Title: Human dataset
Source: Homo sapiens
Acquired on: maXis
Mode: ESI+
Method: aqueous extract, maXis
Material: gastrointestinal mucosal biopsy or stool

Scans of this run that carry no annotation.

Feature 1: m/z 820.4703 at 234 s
#m/z (Th),Abund %
129.1012,31
175.1190,24
198.1245,18
226.1177,40
228.1303,12
262.1499,12
325.1850,33
495.2547,15
541.2993,16
622.0326,12
659.3610,12
698.3727,13
706.8844,52
707.3914,56
708.3926,18
742.9581,16
756.4013,14
820.4763,100

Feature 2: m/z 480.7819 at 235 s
#m/z (Th),Abund %
103.0520,16
120.0809,100
121.0823,17
129.1026,32
158.0909,18
165.1017,60
175.1196,46
185.1647,14
186.0873,34
242.0756,29
259.1042,15
269.1179,13
274.1849,23
297.1185,17
299.1699,26
370.2514,15
387.2616,19
410.1982,16

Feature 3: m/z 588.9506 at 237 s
#m/z (Th),Abund %
120.0797,33
129.1012,100
136.0778,21
157.1327,32
175.1201,21
187.0713,25
187.1429,21
213.0830,41
218.1488,31
226.1172,74
244.1281,55
344.1241,34
348.1817,26
398.1884,21
462.2372,22
530.1916,32
531.1797,23
569.2565,28

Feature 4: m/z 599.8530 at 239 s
#m/z (Th),Abund %
110.0705,22
120.0799,59
136.0740,21
143.1172,68
167.0840,23
173.1273,21
175.1170,32
185.0899,41
187.1460,24
245.1237,35
256.1677,20
379.2240,28
441.2686,42
441.7727,41
459.2848,21
514.8057,23
584.3617,20
599.8551,100

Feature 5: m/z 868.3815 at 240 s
#m/z (Th),Abund %
185.0556,16
186.1241,19
204.1327,18
227.1046,20
229.1160,17
231.0602,70
279.1154,19
332.0997,22
354.1291,17
360.1052,100
432.2531,17
459.1624,23
494.2387,22
561.2919,18
574.1925,37
622.0250,20
689.2878,17
736.6571,17

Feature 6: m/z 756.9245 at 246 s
#m/z (Th),Abund %
126.0534,25
169.1362,21
175.1204,23
183.1135,21
198.1217,23
200.1437,22
212.0967,21
226.1171,80
228.1325,29
263.1575,22
297.2059,23
325.1889,60
424.2488,25
568.2779,21
698.8921,28
706.9152,36
707.3744,24
756.9272,100

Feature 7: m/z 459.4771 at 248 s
#m/z (Th),Abund %
110.0709,100
120.0802,53
129.1016,14
130.0844,18
136.0754,86
137.0779,22
166.0600,15
174.0893,18
195.0849,17
207.1211,24
212.1165,16
225.0989,17
235.1169,54
237.1236,54
257.1367,18
283.1411,17
285.1328,16
400.1570,21

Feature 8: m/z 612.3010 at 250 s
#m/z (Th),Abund %
110.0706,25
120.0798,13
136.0757,20
166.0604,13
174.0943,7
192.1018,7
193.0978,10
207.1248,8
235.1189,20
237.1225,100
238.1253,18
257.1363,11
265.1187,22
382.1444,9
382.1826,11
442.8959,7
474.9062,9
481.2126,7

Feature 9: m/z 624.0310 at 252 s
#m/z (Th),Abund %
289.9435,1
331.9521,2
351.9582,1
393.9696,3
413.9751,2
415.9707,2
455.9856,2
475.9933,2
477.9893,5
540.0062,11
541.0100,2
558.0151,4
622.0292,100
624.0314,3

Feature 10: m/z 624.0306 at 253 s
#m/z (Th),Abund %
331.9524,2
351.9584,2
393.9701,3
413.9761,2
415.9702,2
455.9866,3
475.9941,3
477.9888,5
540.0046,13
541.0088,2
558.0162,5
622.0292,100
624.0303,3

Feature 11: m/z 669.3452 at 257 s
#m/z (Th),Abund %
120.0800,21
129.1007,32
152.0619,29
187.0706,25
187.1021,19
244.1599,21
288.1225,21
342.1711,25
345.1476,20
391.6909,22
477.9731,19
529.2455,24
540.0093,19
541.2926,23
559.3171,34
622.0210,100
623.0316,23
649.2784,19

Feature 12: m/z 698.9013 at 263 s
#m/z (Th),Abund %
104.0544,25
129.1042,43
159.1107,28
175.1139,25
181.0965,26
183.1110,64
201.1232,54
226.1188,90
228.1406,23
228.1724,24
229.1176,100
247.1283,33
325.1844,34
361.7166,27
460.7621,23
517.3071,36
565.2634,29
603.7965,26

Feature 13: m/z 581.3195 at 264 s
#m/z (Th),Abund %
120.0811,24
129.0997,33
136.0729,43
159.0978,24
175.1180,28
185.1631,100
186.1668,21
213.1587,83
215.1033,16
216.1049,15
235.1401,16
238.1256,14
263.1349,14
284.1354,23
312.2266,27
344.1858,22
344.6826,16
387.1976,21

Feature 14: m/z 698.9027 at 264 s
#m/z (Th),Abund %
129.1008,37
130.0861,20
136.0747,45
173.1307,34
175.1198,20
181.1004,19
198.1303,24
201.1217,44
221.1292,20
229.1178,100
247.1327,30
325.1856,21
373.1933,21
469.7548,21
510.3271,22
558.2831,21
627.3141,19
640.3766,23

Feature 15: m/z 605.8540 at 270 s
#m/z (Th),Abund %
129.1013,34
157.1336,93
159.0982,21
173.1275,26
185.1272,73
186.1321,30
199.1079,34
227.1014,42
227.1638,20
239.1418,21
242.1492,100
258.1456,25
345.1682,21
356.1431,73
428.7392,21
429.2409,35
469.2251,69
526.2466,32

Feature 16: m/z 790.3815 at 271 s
#m/z (Th),Abund %
101.0669,20
129.0994,30
136.0766,63
201.1265,21
207.1118,51
214.1543,24
226.1664,22
231.0963,30
244.0905,45
300.1509,28
350.1299,100
351.1338,37
373.1325,25
460.2857,22
474.1814,23
534.2488,20
660.3423,45
661.3341,23

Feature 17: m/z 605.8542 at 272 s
#m/z (Th),Abund %
110.0709,40
157.1324,100
171.1152,46
173.1280,27
175.1192,27
185.1283,93
186.1315,45
226.0793,43
227.1017,56
242.1499,95
243.1493,60
257.1597,35
258.1439,29
356.1444,93
356.2362,26
428.7385,27
469.2297,55
526.2524,27

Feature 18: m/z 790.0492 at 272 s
#m/z (Th),Abund %
120.0819,29
136.0771,43
157.0998,22
207.1101,31
211.1384,21
219.0868,23
230.1199,22
235.1060,46
244.0934,23
312.0854,22
330.1167,36
350.1334,100
460.2892,22
643.9975,35
660.3350,50
660.8246,23
716.8762,29
744.3624,22

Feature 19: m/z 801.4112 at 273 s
#m/z (Th),Abund %
129.1003,24
143.1150,37
171.1127,100
185.1661,42
230.1228,22
238.1194,22
284.1963,50
285.1950,26
301.1581,20
328.1857,33
361.2236,20
383.2542,47
384.1648,25
415.1825,30
435.2155,20
528.2548,21
642.3603,23
740.4138,21

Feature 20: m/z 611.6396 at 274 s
#m/z (Th),Abund %
110.0686,20
120.0814,28
128.1053,18
129.1008,38
136.0755,30
137.0771,12
147.1091,15
159.0911,18
173.1282,100
174.1293,14
175.1170,15
185.0577,17
201.1190,18
221.0932,19
299.6837,14
462.2295,14
532.2459,13
598.3851,15

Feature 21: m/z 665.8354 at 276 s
#m/z (Th),Abund %
129.1020,52
136.0746,18
155.0771,18
159.0740,13
171.1103,17
215.0999,13
228.1284,25
259.1058,13
300.1627,18
314.1472,18
343.7107,13
401.2098,14
411.1954,16
443.1790,13
488.2704,18
494.3006,13
512.2242,15
622.0242,100

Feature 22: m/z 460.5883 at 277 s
#m/z (Th),Abund %
120.0791,86
121.0816,17
129.1018,43
130.0840,19
147.1119,27
162.0918,14
207.1120,100
215.1403,25
226.1164,18
226.1523,14
235.1094,31
243.1367,13
244.1285,22
244.1639,32
249.1241,13
261.1587,14
297.1518,16
364.1459,16

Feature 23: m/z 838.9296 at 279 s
#m/z (Th),Abund %
171.1163,24
187.1483,24
204.0824,28
216.0960,35
217.0942,25
226.1549,33
244.1662,100
355.1986,31
368.1927,58
386.1982,25
470.2593,95
471.2626,34
481.2798,34
482.2630,24
499.2847,26
598.3502,32
681.3823,27
709.3306,28

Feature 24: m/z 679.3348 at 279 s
#m/z (Th),Abund %
104.0519,34
120.0810,51
129.1040,86
147.1124,38
167.0814,33
173.1272,24
197.1285,25
207.1128,75
213.0833,24
217.0979,36
235.1080,42
244.1661,100
267.1480,24
329.1473,24
341.1828,25
357.2374,38
487.2658,25
622.0266,43

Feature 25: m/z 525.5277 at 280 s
#m/z (Th),Abund %
115.0856,12
120.0800,100
121.0826,13
129.1022,32
159.1125,13
185.0900,17
191.1184,21
207.1118,55
208.1111,14
226.1196,15
226.1573,13
233.1673,21
235.1088,17
243.1319,19
249.1225,14
277.1185,25
301.1816,13
429.2853,16

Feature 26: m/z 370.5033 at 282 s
#m/z (Th),Abund %
120.0830,100
172.0657,34
175.1153,48
247.9411,38
269.9307,48
271.1808,34
271.9293,33
279.9919,36
294.1641,41
295.1653,44
307.9913,42
355.9501,40
358.1159,36

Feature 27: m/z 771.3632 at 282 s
#m/z (Th),Abund %
120.0807,32
155.0803,78
175.1171,27
199.1400,26
199.1806,44
201.1214,25
207.1017,18
213.0810,21
227.1714,30
302.1503,43
357.1847,19
423.2373,31
542.2575,18
557.2584,18
652.3033,23
658.2811,81
658.7756,100
659.2769,27

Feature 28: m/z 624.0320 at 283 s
#m/z (Th),Abund %
289.9414,1
331.9526,2
351.9610,1
393.9684,3
413.9747,2
415.9701,2
455.9862,3
475.9944,4
477.9884,5
478.9876,1
540.0050,14
541.0074,2
558.0151,5
622.0290,100
624.0305,3

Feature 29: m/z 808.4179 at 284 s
#m/z (Th),Abund %
129.0632,17
157.1315,59
158.1358,18
175.1179,30
185.1288,86
186.1326,16
298.2115,100
299.2155,27
328.1874,31
339.2058,17
359.1555,19
399.2266,25
413.2280,24
441.2701,24
457.2243,17
512.3032,32
607.3005,16
754.4366,19

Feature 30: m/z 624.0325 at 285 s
#m/z (Th),Abund %
331.9522,1
351.9586,1
393.9690,3
413.9784,2
415.9723,2
455.9843,3
475.9926,2
477.9885,4
540.0057,12
541.0086,1
558.0145,3
622.0289,100
624.0314,3

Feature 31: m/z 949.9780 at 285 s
#m/z (Th),Abund %
129.1030,25
175.1192,16
443.3032,14
495.2346,13
554.2835,11
604.3783,11
622.7610,12
658.3087,15
733.2040,12
740.3727,12
757.8672,16
772.8421,15
826.3802,17
828.8766,23
885.4592,13
935.9955,12
942.0192,16
949.9855,100

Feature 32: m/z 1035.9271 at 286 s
#m/z (Th),Abund %
256.1647,16
273.0702,23
360.0982,16
388.0973,52
389.0994,16
426.1499,17
455.1767,16
473.1844,39
483.1734,20
501.1801,74
502.1829,27
572.2166,100
573.2166,18
643.2546,83
644.2484,38
645.2623,15
756.3412,21
1035.9360,28

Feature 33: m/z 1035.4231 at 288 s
#m/z (Th),Abund %
231.0616,31
273.0694,24
298.1397,21
388.0971,100
426.1429,25
473.1813,42
501.1847,95
572.2190,56
574.2253,22
595.7831,19
643.2531,72
644.2574,35
661.3402,23
756.3319,29
859.8462,22
889.2829,18
945.3836,21
1035.4235,40

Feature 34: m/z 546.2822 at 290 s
#m/z (Th),Abund %
120.0782,37
129.1000,42
130.0657,44
132.0781,35
136.0752,83
144.0836,26
145.0759,27
157.1312,43
159.0918,100
170.0605,48
175.1200,25
213.0848,42
226.1180,32
237.1221,46
243.1468,34
258.1541,48
288.1985,36
416.2886,30

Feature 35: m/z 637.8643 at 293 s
#m/z (Th),Abund %
136.0750,17
171.1489,19
175.1173,16
185.1630,9
199.1448,11
199.1786,73
200.1812,15
213.1602,12
227.1746,100
228.1774,12
235.1464,8
256.1437,12
261.1240,8
284.1391,11
326.2416,39
387.1971,8
404.2239,11
425.3094,10

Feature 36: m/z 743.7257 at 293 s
#m/z (Th),Abund %
129.1023,24
131.0807,30
159.0787,42
173.0916,30
186.1221,40
201.1223,23
254.1485,23
258.1445,35
286.1758,22
341.1793,37
355.1747,22
412.2174,33
416.2587,31
430.2291,52
543.3143,27
602.3214,60
659.3439,100
660.3472,60

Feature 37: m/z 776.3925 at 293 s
#m/z (Th),Abund %
175.1201,25
189.0936,26
197.1262,29
199.0663,35
201.1229,26
215.1393,100
217.0822,37
243.1335,53
312.1540,46
330.1680,57
413.1931,25
423.1831,32
441.1954,54
459.2093,38
536.2772,25
572.2999,36
617.3210,27
718.3708,47

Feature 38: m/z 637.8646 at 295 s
#m/z (Th),Abund %
136.0743,17
159.0921,9
171.1483,18
175.1192,13
185.1634,9
199.1448,10
199.1801,53
200.1819,10
213.1590,8
227.1739,100
228.1776,12
256.1424,11
284.1392,14
326.2431,25
327.2462,10
344.1828,8
362.2036,9
590.3046,9

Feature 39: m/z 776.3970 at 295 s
#m/z (Th),Abund %
120.0829,24
136.0783,24
171.0776,25
175.1166,52
189.0921,30
199.0716,40
212.1046,24
215.1379,100
217.0834,70
243.1338,48
330.1641,33
403.2310,29
441.1982,33
459.2037,28
485.7572,30
486.7601,25
718.3802,24
774.0516,27

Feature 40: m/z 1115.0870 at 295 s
#m/z (Th),Abund %
129.1039,42
159.0861,34
204.0910,23
285.1964,23
416.2513,28
538.2501,23
541.4454,23
543.3060,55
662.0417,23
706.4695,25
771.8550,24
911.0417,26
979.5390,24
1018.0243,25
1028.3374,27
1042.4197,25
1106.5438,25
1115.0898,100

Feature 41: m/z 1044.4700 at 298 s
#m/z (Th),Abund %
175.1186,26
243.1096,31
341.1055,30
358.1341,64
375.1575,28
469.1689,30
549.3002,38
584.1979,27
601.2142,36
620.3246,62
730.2896,29
731.2679,30
735.3559,32
864.4114,29
918.3928,42
919.4028,31
935.4483,61
1044.4652,100

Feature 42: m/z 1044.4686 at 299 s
#m/z (Th),Abund %
230.0796,34
244.0875,29
288.1977,29
358.1314,40
359.1291,35
375.1588,39
451.1570,30
469.1645,30
486.1864,30
549.2938,31
584.2009,70
735.3594,36
748.2835,38
819.3238,33
901.3698,37
918.3886,45
1035.4559,32
1044.4694,100

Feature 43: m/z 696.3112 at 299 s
#m/z (Th),Abund %
120.0818,100
130.0861,27
136.0764,39
171.1134,21
175.1187,32
201.0848,26
201.1186,30
207.1137,33
235.1035,43
244.1715,24
263.0956,22
295.1374,23
359.1237,30
541.2075,26
550.3048,27
620.3358,29
621.3250,27
637.3234,21

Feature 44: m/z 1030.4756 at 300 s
#m/z (Th),Abund %
120.0809,95
244.1635,39
267.1478,100
268.1527,23
295.1449,50
346.1378,36
358.2076,24
364.1604,30
383.1873,25
424.1833,34
425.1865,36
493.2026,45
511.2226,37
546.2648,37
547.2721,31
645.3404,25
928.4498,39
1030.4731,51

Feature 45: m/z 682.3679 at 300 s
#m/z (Th),Abund %
101.0712,22
120.0796,59
129.1020,33
149.0731,20
171.0777,21
183.1471,18
192.1199,17
217.1338,19
219.1406,21
226.1579,20
288.1367,17
340.1729,20
392.1421,19
392.1993,18
442.9850,17
622.0287,100
623.0325,18
624.0533,18

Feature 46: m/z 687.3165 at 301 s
#m/z (Th),Abund %
120.0794,100
129.1004,35
136.0697,25
195.0857,23
213.0875,20
238.1287,19
244.1681,23
247.1426,23
267.1431,21
295.1407,33
320.1280,23
424.1871,23
446.2569,20
519.2770,19
525.7781,20
546.2682,22
602.0179,21
640.2710,22

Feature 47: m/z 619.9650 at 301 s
#m/z (Th),Abund %
125.9914,5
201.1232,8
289.9439,10
290.9268,5
291.9368,5
331.9536,10
351.9587,10
371.9614,5
393.9689,19
413.9760,11
415.9713,14
455.9867,17
457.9827,7
475.9906,24
477.9878,32
540.0048,100
541.0061,10
558.0173,32

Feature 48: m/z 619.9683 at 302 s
#m/z (Th),Abund %
125.9903,5
201.1223,14
229.1175,6
289.9435,5
290.9278,5
309.9520,5
331.9525,10
351.9587,5
393.9702,17
413.9755,15
415.9740,12
455.9859,19
457.9805,5
475.9921,21
477.9887,36
540.0049,100
541.0060,7
558.0142,28

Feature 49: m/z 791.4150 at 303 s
#m/z (Th),Abund %
129.1028,51
136.0749,32
159.0900,30
166.0592,35
209.1662,30
237.1341,100
251.1545,31
350.2179,46
351.2295,31
352.2086,36
484.2452,29
511.7894,29
523.7889,31
596.3116,29
603.3196,32
633.3266,33
659.3387,71
714.7409,38

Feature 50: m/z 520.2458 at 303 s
#m/z (Th),Abund %
110.0698,28
129.1028,18
136.0744,59
166.0571,15
171.0766,14
174.0889,15
183.1513,24
192.1033,18
207.1174,19
219.0772,15
235.1137,38
237.1226,100
252.1692,21
257.1317,16
258.1502,15
273.1626,15
364.1770,25
400.1608,16

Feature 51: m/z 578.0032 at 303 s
#m/z (Th),Abund %
110.0718,23
120.0794,100
155.0788,19
158.0915,22
159.0896,24
175.1207,25
186.0840,19
201.1200,18
223.0894,21
240.1364,18
245.0759,34
254.1521,23
269.1219,29
271.1799,18
382.1410,28
400.1816,19
403.7062,19
404.1688,20

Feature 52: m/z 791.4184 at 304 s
#m/z (Th),Abund %
110.0716,24
129.1019,69
136.0739,34
159.0911,28
166.0602,48
186.1225,29
199.1074,24
209.1376,40
217.0868,23
220.1072,44
237.1329,100
286.1730,27
350.2163,49
416.2616,29
451.2649,26
484.2404,28
659.3471,66
758.4125,27

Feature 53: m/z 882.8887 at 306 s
#m/z (Th),Abund %
158.0444,16
231.0601,32
250.1203,18
273.0713,30
388.0973,100
438.1799,26
473.1869,33
501.1808,93
502.1861,27
572.2177,74
573.2179,30
582.2365,18
643.2543,63
644.2582,22
696.2753,15
756.3366,31
811.3038,25
812.3101,15

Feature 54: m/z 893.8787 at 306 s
#m/z (Th),Abund %
129.1020,8
147.1099,8
158.0449,11
203.0660,15
231.0607,21
250.1205,17
273.0714,13
360.1016,9
388.0955,33
473.1953,13
501.1819,16
502.1808,9
572.2166,12
573.2132,12
643.2563,16
696.2762,10
718.2554,8
893.8842,100

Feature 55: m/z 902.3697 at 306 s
#m/z (Th),Abund %
147.1099,22
201.1195,20
501.1791,21
525.2630,20
552.2103,26
600.2662,25
622.0284,25
643.2675,24
766.3270,38
830.3278,20
837.8132,21
838.3274,29
885.3297,24
892.8364,23
893.3724,23
894.3498,26
895.8600,26
902.3684,100

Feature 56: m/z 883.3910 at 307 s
#m/z (Th),Abund %
158.0439,26
231.0621,35
250.1194,15
273.0704,33
370.0883,18
388.0974,91
473.1862,36
501.1819,89
502.1833,22
572.2184,100
573.2190,23
582.2365,20
643.2557,78
644.2571,22
696.2772,27
756.3370,27
757.3470,17
811.3040,32

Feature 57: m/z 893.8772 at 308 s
#m/z (Th),Abund %
158.0407,12
203.0618,10
215.1310,12
231.0602,17
273.0662,18
388.0977,27
389.1049,11
410.0782,13
473.1819,12
501.1885,25
572.2226,32
622.0188,13
643.2595,11
696.2940,11
700.3500,12
700.8334,13
719.3029,15
893.8817,100

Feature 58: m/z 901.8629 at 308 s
#m/z (Th),Abund %
110.0764,23
129.1018,42
157.1322,58
215.1405,39
249.1217,24
250.1342,28
383.1866,26
537.2582,27
572.2155,23
645.8530,24
669.8024,23
696.2669,27
724.3022,27
754.3726,23
823.3372,37
871.3154,24
892.8560,24
901.8578,100

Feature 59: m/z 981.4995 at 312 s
#m/z (Th),Abund %
104.0519,14
146.0640,18
181.0564,15
213.1706,13
303.1036,17
376.1713,13
385.1721,14
388.1866,23
416.1881,25
538.2714,13
560.2789,14
669.3388,15
697.3953,14
716.8680,18
768.7621,14
849.4127,13
961.9294,13
981.5062,100

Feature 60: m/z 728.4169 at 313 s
#m/z (Th),Abund %
129.1008,30
136.0739,24
142.1221,23
159.1077,25
171.0725,23
185.1592,24
187.0693,31
187.1432,100
199.1822,30
227.1751,30
230.0828,28
255.1460,38
345.1035,34
413.1566,34
472.2834,42
571.2794,25
636.3756,26
645.0035,23

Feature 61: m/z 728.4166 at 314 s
#m/z (Th),Abund %
120.0818,43
129.1048,21
136.0745,34
175.1118,20
187.1423,100
200.1356,26
211.1457,22
212.1034,22
213.0866,26
215.1352,25
290.0978,25
377.1795,20
383.2489,21
458.1909,24
472.2803,26
512.9157,23
554.2335,23
699.9258,21

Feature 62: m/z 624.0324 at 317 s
#m/z (Th),Abund %
331.9529,1
351.9600,1
353.9544,1
393.9710,2
413.9769,2
415.9709,2
455.9875,2
475.9930,4
477.9903,5
540.0046,11
541.0091,2
558.0156,4
622.0290,100
624.0320,3

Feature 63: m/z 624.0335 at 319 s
#m/z (Th),Abund %
289.9419,1
331.9529,1
393.9706,2
413.9747,1
415.9721,2
455.9871,2
475.9916,3
477.9887,4
540.0048,10
541.0086,1
558.0150,4
622.0286,100
624.0333,2

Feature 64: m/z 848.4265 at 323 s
#m/z (Th),Abund %
120.0793,47
129.1025,61
136.0736,48
175.1207,85
226.0836,59
233.0577,92
243.1112,52
258.1096,66
329.0908,99
458.1384,98
571.2113,55
685.4217,52
719.3921,43
813.4925,62
842.4305,100
842.7582,49
843.0978,44
848.4233,69

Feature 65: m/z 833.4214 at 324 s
#m/z (Th),Abund %
120.0798,63
129.0998,47
136.0733,23
185.1594,30
199.1795,100
227.1761,37
258.1096,23
263.1101,31
302.1326,32
331.1255,23
332.1278,25
350.1361,27
355.2332,36
431.2018,22
528.1888,25
544.7527,25
752.0379,23
790.8950,34

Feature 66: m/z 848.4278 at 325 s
#m/z (Th),Abund %
120.0794,37
129.1010,79
136.0744,69
149.0722,44
175.1181,66
197.1051,31
198.0888,44
233.0591,44
258.1082,41
260.1046,46
329.0881,67
346.1377,31
441.1061,33
458.1337,100
571.2130,45
842.0826,40
842.4290,31
842.7603,55

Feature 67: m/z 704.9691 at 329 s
#m/z (Th),Abund %
104.0513,37
120.0810,35
129.1020,100
136.0753,63
175.1169,24
187.1443,34
201.1218,23
239.1513,27
240.1329,28
243.1329,23
260.1057,66
261.1561,29
401.1678,28
453.7960,29
454.3062,25
604.3798,26
668.9046,31
669.4164,37

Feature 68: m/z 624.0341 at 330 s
#m/z (Th),Abund %
289.9445,1
331.9518,1
351.9596,1
393.9692,3
413.9783,2
415.9716,2
455.9860,3
475.9924,2
477.9887,4
540.0049,14
541.0085,2
558.0170,4
622.0289,100
624.0310,2

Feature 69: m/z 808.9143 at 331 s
#m/z (Th),Abund %
110.0689,49
129.1013,57
130.0631,32
132.0836,28
136.0750,100
155.0800,30
159.0918,36
197.1299,29
201.1225,36
212.1017,30
213.1610,27
233.1656,27
312.1516,42
570.3009,27
625.9990,33
631.3074,30
644.0017,26
657.8840,31

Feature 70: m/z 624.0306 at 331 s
#m/z (Th),Abund %
331.9531,2
351.9565,2
393.9701,3
413.9769,2
415.9739,3
455.9876,3
475.9932,3
477.9897,6
540.0053,13
541.0043,2
558.0150,4
622.0290,100
624.0350,3

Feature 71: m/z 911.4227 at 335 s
#m/z (Th),Abund %
129.1021,15
136.0764,18
159.0916,18
172.0602,32
241.0820,17
259.0922,41
301.1010,56
430.1462,100
431.1468,19
438.1819,15
543.2262,59
614.2629,73
615.2687,19
685.2963,42
686.3047,18
696.2780,17
798.3820,28
811.3018,26

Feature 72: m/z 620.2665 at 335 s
#m/z (Th),Abund %
287.9495,6
289.9420,7
331.9536,12
333.9473,6
351.9594,7
353.9560,7
373.9639,7
393.9709,24
413.9748,16
415.9707,12
455.9862,22
457.9825,7
475.9912,27
477.9886,47
478.9808,6
540.0049,100
541.0039,10
558.0161,35

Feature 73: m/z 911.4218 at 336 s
#m/z (Th),Abund %
129.1024,19
136.0745,36
172.0601,32
231.0990,15
241.0793,25
259.0922,51
301.1017,53
430.1425,100
431.1521,30
525.2087,18
543.2283,43
544.2318,30
614.2645,47
615.2709,26
685.3018,41
798.3909,16
811.2993,19
812.3099,21

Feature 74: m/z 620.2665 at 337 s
#m/z (Th),Abund %
287.9468,7
289.9436,9
291.9386,7
331.9528,13
349.9617,7
351.9575,11
373.9655,9
393.9714,22
395.9666,6
413.9757,24
415.9744,14
455.9876,22
457.9824,8
475.9908,23
477.9875,36
540.0057,100
541.0084,9
558.0137,37
